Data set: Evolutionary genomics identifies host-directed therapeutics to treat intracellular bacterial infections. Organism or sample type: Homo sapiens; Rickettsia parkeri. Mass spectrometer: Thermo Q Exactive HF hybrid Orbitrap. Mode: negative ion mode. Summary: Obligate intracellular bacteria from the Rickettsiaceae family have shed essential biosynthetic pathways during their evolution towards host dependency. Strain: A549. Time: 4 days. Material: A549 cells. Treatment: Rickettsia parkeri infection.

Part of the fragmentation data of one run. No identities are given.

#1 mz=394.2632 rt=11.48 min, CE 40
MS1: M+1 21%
53.0088: 130
59.0127: 358
61.9870: 999
66.0057: 122
301.7766: 501
301.8182: 288
312.1749: 204

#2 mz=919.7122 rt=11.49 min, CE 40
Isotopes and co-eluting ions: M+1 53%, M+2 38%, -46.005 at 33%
110.0719: 320
151.0676: 330
170.0993: 336
301.7956: 498
741.6077: 999
752.4888: 312
873.6996: 463

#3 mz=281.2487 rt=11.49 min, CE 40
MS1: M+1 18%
281.2485: 999
281.3418: 7

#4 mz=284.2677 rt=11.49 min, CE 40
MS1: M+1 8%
139.0631: 28
247.9727: 27
257.8364: 28
284.2673: 999

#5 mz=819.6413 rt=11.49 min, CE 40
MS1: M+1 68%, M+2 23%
69.8829: 218
206.1084: 240
273.9810: 205
277.7472: 203
301.7836: 364
384.8290: 223
393.2701: 244
604.2994: 324
627.5173: 999
649.3347: 264
759.6205: 569

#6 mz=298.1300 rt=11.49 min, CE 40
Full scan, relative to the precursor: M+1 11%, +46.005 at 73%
60.9739: 316
61.9870: 93
164.0171: 66
166.0325: 180
173.9996: 54
183.0112: 83
184.0428: 999

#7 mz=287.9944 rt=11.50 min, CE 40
59.0126: 999
61.6399: 32
61.9872: 45
63.4494: 40
68.7205: 35
81.4800: 38
164.3177: 38
227.9725: 79

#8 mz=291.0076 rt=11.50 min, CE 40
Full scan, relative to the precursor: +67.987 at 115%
59.0125: 999
61.9872: 320
79.9561: 194
127.0002: 939
141.0159: 378
151.9429: 73
209.0787: 78
215.9336: 75
270.0514: 77

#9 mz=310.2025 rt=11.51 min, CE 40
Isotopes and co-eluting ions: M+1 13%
85.9591: 82
96.9587: 126
98.0237: 999
138.0367: 96
266.2119: 154
301.7729: 290
301.8144: 176

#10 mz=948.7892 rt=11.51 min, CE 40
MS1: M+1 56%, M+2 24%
129.1550: 787
217.7505: 737
301.7863: 999
344.1704: 911
425.4175: 839

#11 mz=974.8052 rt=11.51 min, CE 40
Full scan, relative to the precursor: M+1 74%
160.8483: 683
187.8213: 698
214.7539: 661
301.7972: 999
435.1497: 740
465.6921: 767
543.3702: 712
620.1270: 693
827.6847: 749

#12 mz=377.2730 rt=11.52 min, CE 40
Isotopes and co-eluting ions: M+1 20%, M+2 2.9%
53.9331: 540
76.0245: 547
76.9501: 521
112.9616: 629
246.9615: 651
276.1840: 605
301.7837: 999
328.1220: 619

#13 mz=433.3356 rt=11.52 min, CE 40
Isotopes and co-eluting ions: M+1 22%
59.0125: 999
110.0605: 46
114.9261: 49
146.9330: 51
199.9801: 56
216.2673: 58
283.2654: 60
301.8018: 95

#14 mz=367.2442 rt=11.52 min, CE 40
59.0125: 531
61.9871: 770
70.0359: 564
252.8939: 558
301.7748: 999
301.8080: 574
339.0413: 557

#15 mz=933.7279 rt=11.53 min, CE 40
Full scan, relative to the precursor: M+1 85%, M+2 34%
150.1842: 93
301.7841: 131
340.8648: 84
741.6071: 999
873.7024: 310

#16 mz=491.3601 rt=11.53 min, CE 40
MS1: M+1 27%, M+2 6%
61.8606: 457
66.1031: 583
80.5806: 390
103.8285: 447
163.3585: 404
192.3824: 460
199.8033: 552
204.5525: 397
268.4825: 422
301.7814: 999

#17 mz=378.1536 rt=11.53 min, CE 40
61.9871: 999
71.8889: 73
98.9832: 74
114.1390: 75
207.2257: 78
220.1471: 355
221.1543: 659
228.2158: 83
230.8687: 80
236.1045: 422
293.1771: 210
360.1428: 90
378.1530: 770

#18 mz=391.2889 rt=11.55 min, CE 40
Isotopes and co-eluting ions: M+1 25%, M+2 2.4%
59.0125: 999
331.2674: 25

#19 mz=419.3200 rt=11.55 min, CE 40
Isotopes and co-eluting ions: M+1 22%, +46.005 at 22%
58.9754: 161
59.0126: 999
255.2338: 181
301.8008: 412
337.2403: 188
352.9516: 177

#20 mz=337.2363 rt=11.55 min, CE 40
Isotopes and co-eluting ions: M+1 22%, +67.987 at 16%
59.0126: 113
94.0129: 45
96.9588: 104
115.9442: 45
255.2330: 999
301.7986: 105
337.2385: 210

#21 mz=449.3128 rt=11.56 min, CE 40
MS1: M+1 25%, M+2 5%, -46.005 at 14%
61.9870: 961
88.9982: 700
179.9913: 731
295.8038: 680
301.7788: 999

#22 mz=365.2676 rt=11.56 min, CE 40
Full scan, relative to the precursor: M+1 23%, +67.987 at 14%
59.0128: 214
283.2646: 999
297.1534: 117
301.7833: 92
308.7852: 54
365.2662: 200

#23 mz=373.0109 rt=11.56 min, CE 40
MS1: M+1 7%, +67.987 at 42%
59.0127: 999
61.9871: 299
125.1047: 136
127.0001: 904
141.0156: 729
193.7746: 147
243.9285: 145
301.7692: 167
301.8026: 177
326.9018: 150
331.2689: 208

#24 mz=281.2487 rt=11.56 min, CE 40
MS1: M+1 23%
281.1754: 8
281.2487: 999
281.3396: 6

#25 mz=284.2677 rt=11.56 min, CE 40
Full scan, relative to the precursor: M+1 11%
61.9871: 37
135.9252: 24
222.2508: 22
272.9336: 23
284.2678: 999

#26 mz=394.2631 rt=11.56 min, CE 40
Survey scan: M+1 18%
59.0128: 534
61.9870: 999
80.9201: 148
102.0370: 140
301.7997: 230
312.1749: 458
326.1891: 274
335.7520: 153

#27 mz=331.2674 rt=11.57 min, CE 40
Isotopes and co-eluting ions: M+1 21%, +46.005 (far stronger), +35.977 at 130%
60.9740: 46
76.9692: 67
92.0759: 40
112.9852: 42
139.0304: 39
167.0315: 38
278.9605: 43
295.2470: 160
301.7774: 49
313.2581: 149
331.2678: 999

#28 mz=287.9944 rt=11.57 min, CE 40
59.0125: 999
74.0783: 44
111.1060: 39
116.9276: 42
158.9390: 46
188.1275: 40
203.9735: 46
227.9734: 83
266.0427: 52

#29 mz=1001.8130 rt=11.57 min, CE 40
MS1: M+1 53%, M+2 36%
83.0762: 66
109.1261: 62
170.8622: 80
171.9064: 71
301.8077: 80
941.7869: 999

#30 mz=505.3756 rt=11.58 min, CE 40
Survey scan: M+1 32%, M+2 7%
59.0126: 999
301.7699: 20
301.8043: 23
331.2681: 22
445.3533: 67

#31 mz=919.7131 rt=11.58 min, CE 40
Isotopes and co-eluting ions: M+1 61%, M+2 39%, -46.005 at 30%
238.8889: 212
301.7996: 332
562.1439: 204
741.6084: 999

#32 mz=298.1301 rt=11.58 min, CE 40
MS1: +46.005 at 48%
60.9739: 320
61.9869: 70
130.8885: 45
166.0326: 137
183.0110: 76
184.0428: 999

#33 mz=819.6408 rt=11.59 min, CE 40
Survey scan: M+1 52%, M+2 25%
62.0597: 161
179.7887: 158
301.7976: 272
385.2558: 161
627.5200: 999
759.6187: 418

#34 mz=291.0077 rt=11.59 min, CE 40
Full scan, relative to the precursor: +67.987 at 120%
59.0125: 999
61.9871: 472
65.9586: 111
79.9563: 290
113.8986: 102
127.0003: 954
141.0163: 362
234.0843: 118

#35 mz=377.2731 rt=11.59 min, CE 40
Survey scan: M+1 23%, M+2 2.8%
51.3867: 173
60.6556: 212
63.2997: 234
65.3160: 232
72.6528: 218
89.7362: 268
91.4033: 205
97.0675: 284
123.4585: 217
141.2687: 181
203.1644: 217
294.4892: 241
301.8040: 999

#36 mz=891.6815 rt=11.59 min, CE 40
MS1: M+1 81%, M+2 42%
150.1956: 268
319.0600: 306
699.5610: 886
741.6056: 999
831.6537: 621

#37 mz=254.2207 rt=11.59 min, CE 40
61.9874: 68
98.3748: 52
116.6227: 57
186.1129: 109
254.2209: 999

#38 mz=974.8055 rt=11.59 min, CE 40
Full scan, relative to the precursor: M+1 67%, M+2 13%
301.7817: 999
343.3660: 666
456.1374: 690
534.1278: 648
570.2997: 650
713.6444: 699

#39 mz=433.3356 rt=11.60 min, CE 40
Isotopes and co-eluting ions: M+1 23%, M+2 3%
59.0126: 999
61.9872: 60
91.0935: 61
266.8938: 62
301.7971: 156
303.7311: 59
336.8413: 59
351.2510: 79

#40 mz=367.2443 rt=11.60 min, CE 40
61.9870: 719
115.8784: 514
217.0029: 890
301.7842: 999

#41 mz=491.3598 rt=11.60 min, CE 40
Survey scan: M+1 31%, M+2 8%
83.8802: 186
301.7784: 999
315.1313: 191
391.2372: 284

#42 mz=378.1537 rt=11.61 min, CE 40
61.9871: 999
96.9588: 84
192.1147: 97
193.1596: 87
220.1463: 343
221.1540: 432
236.1056: 351
293.1768: 284
301.7869: 150
323.3289: 84
353.0893: 91
378.1533: 563

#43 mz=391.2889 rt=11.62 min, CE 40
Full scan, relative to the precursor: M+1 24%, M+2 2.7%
59.0126: 999
331.2683: 25

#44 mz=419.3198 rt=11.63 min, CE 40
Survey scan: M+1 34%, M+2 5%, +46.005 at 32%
59.0127: 999
255.2346: 480
288.0571: 165
301.7788: 239
301.8125: 250
337.2368: 297

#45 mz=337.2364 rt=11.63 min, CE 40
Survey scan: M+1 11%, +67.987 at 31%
59.0127: 158
71.9597: 57
96.9591: 154
197.0471: 53
218.9033: 52
246.0360: 53
255.2328: 999
301.7916: 107
337.2382: 196

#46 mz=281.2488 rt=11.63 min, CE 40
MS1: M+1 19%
116.9714: 8
281.2487: 999

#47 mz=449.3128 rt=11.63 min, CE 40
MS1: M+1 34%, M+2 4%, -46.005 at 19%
56.0521: 494
69.0508: 435
194.7689: 438
216.8060: 439
301.7903: 999

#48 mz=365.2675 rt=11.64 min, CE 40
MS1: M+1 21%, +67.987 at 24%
57.0363: 56
59.0128: 253
112.8579: 63
122.0960: 58
192.9488: 64
228.2848: 64
234.2695: 65
283.2642: 999
297.1508: 106
301.7877: 158
311.1312: 62
365.2692: 330

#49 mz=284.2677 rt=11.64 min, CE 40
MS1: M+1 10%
61.9872: 40
68.9042: 26
118.0632: 21
158.8519: 31
284.2677: 999

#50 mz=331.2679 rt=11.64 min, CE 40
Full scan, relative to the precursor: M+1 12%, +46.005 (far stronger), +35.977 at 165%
68.8834: 37
76.9691: 69
295.2466: 153
301.7777: 50
313.2579: 185
331.2671: 999

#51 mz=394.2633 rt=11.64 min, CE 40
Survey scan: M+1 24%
59.0128: 421
61.9871: 999
301.7822: 186
309.1758: 355
312.1729: 445
326.1862: 156

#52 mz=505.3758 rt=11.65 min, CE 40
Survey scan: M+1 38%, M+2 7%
59.0126: 999
331.2660: 26
445.3564: 67

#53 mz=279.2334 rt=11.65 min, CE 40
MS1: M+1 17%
96.9589: 117
279.2330: 999

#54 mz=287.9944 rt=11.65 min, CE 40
59.0125: 999
61.9874: 53
151.1683: 37
158.9389: 82
203.9718: 66

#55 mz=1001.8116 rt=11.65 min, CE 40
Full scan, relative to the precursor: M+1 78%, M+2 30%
76.9097: 77
301.7804: 99
362.9318: 78
505.4659: 93
687.4857: 87
922.8099: 82
941.7853: 999

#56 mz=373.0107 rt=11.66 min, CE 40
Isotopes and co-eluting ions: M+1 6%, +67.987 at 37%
59.0128: 672
61.9873: 148
63.9919: 180
70.0902: 149
127.0000: 833
141.0160: 747
204.0723: 171
262.8761: 195
301.7843: 999
331.2677: 292

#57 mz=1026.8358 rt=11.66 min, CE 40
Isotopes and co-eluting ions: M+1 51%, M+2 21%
301.7972: 999
322.7458: 739
393.8725: 652
492.0651: 659
587.0271: 850

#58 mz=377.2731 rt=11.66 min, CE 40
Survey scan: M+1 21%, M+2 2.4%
79.0337: 508
118.9023: 411
301.7624: 415
301.7980: 999

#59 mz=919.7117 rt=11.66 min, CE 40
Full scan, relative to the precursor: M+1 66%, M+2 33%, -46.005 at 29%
70.3727: 204
76.8652: 232
134.4421: 214
234.4967: 233
301.8011: 999
741.6085: 855
873.7025: 470

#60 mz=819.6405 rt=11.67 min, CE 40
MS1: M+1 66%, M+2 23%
59.0644: 194
141.9779: 225
301.7953: 340
403.7492: 209
627.5250: 999
759.6213: 374

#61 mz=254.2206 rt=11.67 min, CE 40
86.9809: 45
186.1142: 70
225.8247: 49
254.2203: 999

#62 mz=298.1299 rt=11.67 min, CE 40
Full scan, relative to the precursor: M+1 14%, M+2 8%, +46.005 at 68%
60.9738: 244
61.9871: 53
148.0219: 61
164.0157: 49
166.0323: 134
175.0158: 38
182.0279: 49
184.0150: 68
184.0427: 999
240.0830: 48

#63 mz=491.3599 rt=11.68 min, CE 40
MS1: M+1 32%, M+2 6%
88.1895: 527
92.5763: 497
107.7587: 482
120.2080: 447
191.6665: 474
301.7773: 999

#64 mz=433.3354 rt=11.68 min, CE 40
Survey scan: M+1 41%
59.0125: 999
301.8128: 101
351.2544: 74
423.9651: 56

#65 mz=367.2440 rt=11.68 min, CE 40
61.9869: 650
139.0140: 442
202.9867: 928
217.0045: 457
301.7796: 999
301.8130: 507
302.2290: 416
362.1093: 422

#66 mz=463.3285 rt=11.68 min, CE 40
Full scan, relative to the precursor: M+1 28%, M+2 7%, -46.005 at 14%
59.0125: 999
61.9870: 27
301.7875: 41
352.7265: 22
403.3081: 33
419.8331: 29

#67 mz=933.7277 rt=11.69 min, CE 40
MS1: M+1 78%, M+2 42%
88.1147: 73
301.7877: 104
609.5142: 102
741.6097: 999
761.0540: 78
873.7057: 336
881.5545: 72

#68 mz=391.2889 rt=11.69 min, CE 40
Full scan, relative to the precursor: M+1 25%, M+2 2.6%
59.0125: 999
331.2651: 23

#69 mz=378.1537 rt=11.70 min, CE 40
61.9871: 999
96.9589: 139
216.2334: 125
220.1470: 281
221.1529: 470
236.1059: 425
293.1782: 296
301.7847: 221
378.1516: 579

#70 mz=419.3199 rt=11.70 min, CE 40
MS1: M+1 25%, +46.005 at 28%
59.0125: 999
118.0686: 132
184.8566: 130
301.7935: 260

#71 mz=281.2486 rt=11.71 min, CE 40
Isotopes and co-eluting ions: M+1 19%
116.9706: 6
281.2485: 999

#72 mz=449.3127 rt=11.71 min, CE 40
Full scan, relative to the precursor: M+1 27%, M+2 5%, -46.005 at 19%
53.0712: 453
77.9750: 561
122.0742: 449
301.7994: 999
350.4265: 446
358.6583: 463

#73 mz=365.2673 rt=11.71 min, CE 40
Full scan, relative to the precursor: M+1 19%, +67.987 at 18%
50.9194: 52
59.0126: 208
85.9986: 55
240.1215: 68
283.2639: 999
297.1517: 162
365.2669: 168

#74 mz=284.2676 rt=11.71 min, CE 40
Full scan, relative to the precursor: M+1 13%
61.9871: 46
89.8977: 25
136.9323: 25
170.0584: 28
184.2164: 28
273.8105: 28
284.2676: 999
